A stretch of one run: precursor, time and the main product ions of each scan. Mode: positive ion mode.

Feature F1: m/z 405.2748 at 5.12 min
184.0794 ... 6.7
189.1283 ... 9.4
195.1025 ... 5.8
235.1922 ... 5.8
243.0585 ... 5.8
324.7036 ... 6.0
403.2138 ... 15.2
403.2492 ... 15.0
403.2815 ... 20.0
405.2703 ... 100.0

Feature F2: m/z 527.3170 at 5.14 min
89.0583 ... 20.0
93.0705 ... 16.7
123.0803 ... 17.3
227.1299 ... 29.9
229.1488 ... 16.7
343.2625 ... 17.0
370.2347 ... 20.3
507.3315 ... 19.4
525.3076 ... 31.3
527.3196 ... 100.0

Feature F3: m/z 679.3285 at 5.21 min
125.0977 ... 12.0
133.0870 ... 16.8
134.0921 ... 11.8
173.1056 ... 15.6
184.0734 ... 24.8
254.1404 ... 11.4
491.2224 ... 14.5
665.3779 ... 13.8
677.3892 ... 41.3
679.3293 ... 100.0

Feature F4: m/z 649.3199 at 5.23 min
89.0604 ... 11.5
99.0820 ... 6.9
227.1338 ... 7.4
423.2000 ... 6.3
475.2303 ... 6.6
646.3826 ... 6.5
647.3010 ... 9.3
647.3389 ... 7.6
647.3875 ... 18.0
649.3162 ... 100.0

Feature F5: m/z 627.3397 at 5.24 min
89.0586 ... 17.8
133.0853 ... 20.5
189.1116 ... 25.6
209.1115 ... 16.5
309.1789 ... 17.0
383.2064 ... 20.3
384.2151 ... 15.7
609.3226 ... 37.4
624.0352 ... 100.0
625.3327 ... 47.8

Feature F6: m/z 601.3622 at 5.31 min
125.0929 ... 24.5
133.0867 ... 43.6
151.1085 ... 22.9
153.0899 ... 25.8
171.0989 ... 23.2
213.1125 ... 34.5
227.1260 ... 30.3
395.2498 ... 30.0
599.3613 ... 47.8
601.3675 ... 100.0

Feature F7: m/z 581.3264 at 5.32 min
103.0734 ... 7.5
117.0899 ... 5.6
119.0878 ... 5.6
133.0867 ... 5.6
381.2275 ... 5.9
393.2258 ... 9.5
409.2213 ... 9.3
421.2166 ... 6.5
579.3489 ... 36.5
581.3286 ... 100.0

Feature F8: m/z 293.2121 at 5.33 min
79.0529 ... 8.3
81.0714 ... 10.0
121.0975 ... 9.7
165.1321 ... 9.7
190.1590 ... 9.1
212.0685 ... 9.1
237.1495 ... 9.4
275.1760 ... 12.5
277.1719 ... 13.1
293.2086 ... 100.0

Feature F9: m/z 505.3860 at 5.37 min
89.0587 ... 11.8
137.1265 ... 8.0
165.0937 ... 7.6
225.0994 ... 33.6
226.0963 ... 9.9
350.3165 ... 92.6
351.3173 ... 34.0
503.2971 ... 23.2
503.3400 ... 34.0
505.3844 ... 100.0

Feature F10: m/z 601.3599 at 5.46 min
171.0985 ... 51.2
227.1281 ... 100.0
397.2182 ... 56.2
413.2538 ... 39.2
415.2307 ... 66.9
583.3471 ... 68.7
584.3542 ... 50.9
598.3554 ... 48.2
599.3611 ... 43.6
601.3645 ... 60.3

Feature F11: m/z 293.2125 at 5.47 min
93.0690 ... 6.9
121.0338 ... 9.1
121.0984 ... 9.1
151.1132 ... 80.4
155.0399 ... 8.1
166.1306 ... 8.4
219.0289 ... 7.4
257.1792 ... 7.4
275.2003 ... 15.6
293.2086 ... 100.0

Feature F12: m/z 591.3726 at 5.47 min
154.0840 ... 7.5
227.1310 ... 8.1
275.1265 ... 6.5
401.2252 ... 7.1
410.3328 ... 10.1
570.3307 ... 6.3
588.3568 ... 7.8
589.3368 ... 20.0
589.3882 ... 12.1
591.3703 ... 100.0

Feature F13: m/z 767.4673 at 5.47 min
89.0593 ... 5.6
133.0881 ... 4.6
199.1672 ... 16.2
220.1539 ... 4.7
227.1268 ... 6.8
579.3510 ... 7.2
764.4098 ... 6.7
764.5225 ... 5.5
765.4328 ... 22.7
767.4622 ... 100.0

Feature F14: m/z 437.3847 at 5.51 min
95.0873 ... 5.4
139.0856 ... 8.1
155.0843 ... 6.4
157.0968 ... 41.7
158.1030 ... 8.6
435.2387 ... 7.8
435.2731 ... 10.3
435.3206 ... 19.3
435.3703 ... 32.3
437.3843 ... 100.0

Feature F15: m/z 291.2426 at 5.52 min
81.0689 ... 13.0
95.0888 ... 11.8
98.0956 ... 13.9
124.0540 ... 10.9
135.1149 ... 12.4
141.0984 ... 14.2
175.1436 ... 17.5
209.1728 ... 11.5
249.2413 ... 16.3
291.2449 ... 100.0

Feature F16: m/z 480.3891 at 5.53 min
114.0733 ... 7.0
137.0953 ... 5.3
200.1003 ... 13.8
281.2915 ... 5.6
350.3174 ... 47.8
351.3177 ... 18.7
478.2539 ... 5.2
478.2934 ... 7.3
478.4130 ... 16.6
480.3918 ... 100.0

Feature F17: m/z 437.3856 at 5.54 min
97.0628 ... 1.7
123.0789 ... 1.9
139.0897 ... 1.8
155.0824 ... 5.4
157.0975 ... 23.8
158.1025 ... 3.5
435.2697 ... 7.2
435.3217 ... 9.1
435.3739 ... 11.7
437.3851 ... 100.0

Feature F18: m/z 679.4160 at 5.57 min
125.0961 ... 4.4
133.0885 ... 4.3
184.0727 ... 5.0
477.2923 ... 4.1
491.3203 ... 6.2
492.3262 ... 4.1
676.4328 ... 5.1
677.3562 ... 12.5
677.4146 ... 12.6
679.4188 ... 100.0

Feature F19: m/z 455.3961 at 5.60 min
107.0873 ... 8.5
157.0966 ... 19.6
174.1241 ... 11.3
267.1763 ... 8.7
282.2813 ... 55.3
437.3820 ... 9.8
452.3693 ... 8.3
453.2735 ... 8.9
453.3138 ... 21.6
455.3993 ... 100.0

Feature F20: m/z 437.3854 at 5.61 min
139.0887 ... 4.9
157.0978 ... 30.6
158.1008 ... 3.1
325.3228 ... 7.3
350.3222 ... 3.3
434.3896 ... 2.3
435.2898 ... 4.3
435.3301 ... 4.0
435.3662 ... 11.9
437.3843 ... 100.0

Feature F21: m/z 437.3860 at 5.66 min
139.0903 ... 3.1
149.1334 ... 2.4
157.0970 ... 21.7
158.0987 ... 2.7
267.2186 ... 2.4
325.3260 ... 9.9
423.2166 ... 2.6
435.2762 ... 6.7
435.3677 ... 5.9
437.3840 ... 100.0

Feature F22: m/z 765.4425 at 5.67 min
89.0591 ... 10.6
133.0877 ... 8.2
227.1269 ... 21.5
351.2245 ... 12.2
437.2066 ... 10.3
575.3190 ... 8.0
577.3459 ... 9.6
762.4168 ... 22.1
763.4279 ... 28.4
765.4416 ... 100.0

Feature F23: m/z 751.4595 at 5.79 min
167.1831 ... 15.0
227.1292 ... 15.5
267.1651 ... 14.7
325.3318 ... 29.6
489.7632 ... 14.1
747.9574 ... 14.1
748.4091 ... 25.2
748.5069 ... 14.4
749.4162 ... 54.8
751.4613 ... 100.0

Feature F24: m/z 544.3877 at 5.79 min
107.0786 ... 52.8
329.2063 ... 50.0
333.2058 ... 50.0
357.2323 ... 100.0
365.2741 ... 46.2
385.2378 ... 50.0
447.2666 ... 51.9
523.3246 ... 49.1
541.3217 ... 59.4
544.3931 ... 61.3

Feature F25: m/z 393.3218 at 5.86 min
165.0814 ... 3.4
219.1405 ... 3.6
281.3090 ... 4.3
340.1766 ... 3.5
343.2125 ... 4.3
349.2955 ... 5.7
391.2081 ... 4.6
391.2406 ... 4.9
391.2915 ... 3.8
393.3249 ... 100.0

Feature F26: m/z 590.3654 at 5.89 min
155.0998 ... 5.9
166.0978 ... 5.2
177.1115 ... 5.0
307.2613 ... 49.1
308.2662 ... 8.6
570.3693 ... 10.8
587.3542 ... 19.2
587.8693 ... 10.7
588.3675 ... 12.7
590.3622 ... 100.0

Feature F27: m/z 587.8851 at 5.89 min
89.0607 ... 52.2
133.0873 ... 32.3
221.1411 ... 23.5
307.2622 ... 100.0
308.2633 ... 24.6
317.2094 ... 31.5
585.3698 ... 54.3
585.4104 ... 25.7
586.0497 ... 34.4
587.8798 ... 34.4

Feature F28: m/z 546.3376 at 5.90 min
89.0588 ... 19.6
125.0944 ... 11.0
133.0886 ... 13.3
177.1132 ... 13.5
227.1285 ... 12.0
307.2618 ... 79.4
308.2651 ... 11.9
543.3273 ... 31.9
543.8331 ... 12.3
546.3384 ... 100.0

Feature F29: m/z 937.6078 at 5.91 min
89.0598 ... 1.8
307.2607 ... 3.5
308.2694 ... 2.6
325.3254 ... 1.5
639.3456 ... 0.8
823.5068 ... 1.1
824.5049 ... 1.0
933.6553 ... 6.9
934.6588 ... 3.4
937.6075 ... 100.0

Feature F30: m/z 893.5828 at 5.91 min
307.2619 ... 2.4
308.2677 ... 2.9
325.3211 ... 2.8
326.3260 ... 1.3
595.3310 ... 1.4
779.4741 ... 1.6
780.4802 ... 0.9
889.6260 ... 6.6
890.6337 ... 3.0
893.5806 ... 100.0
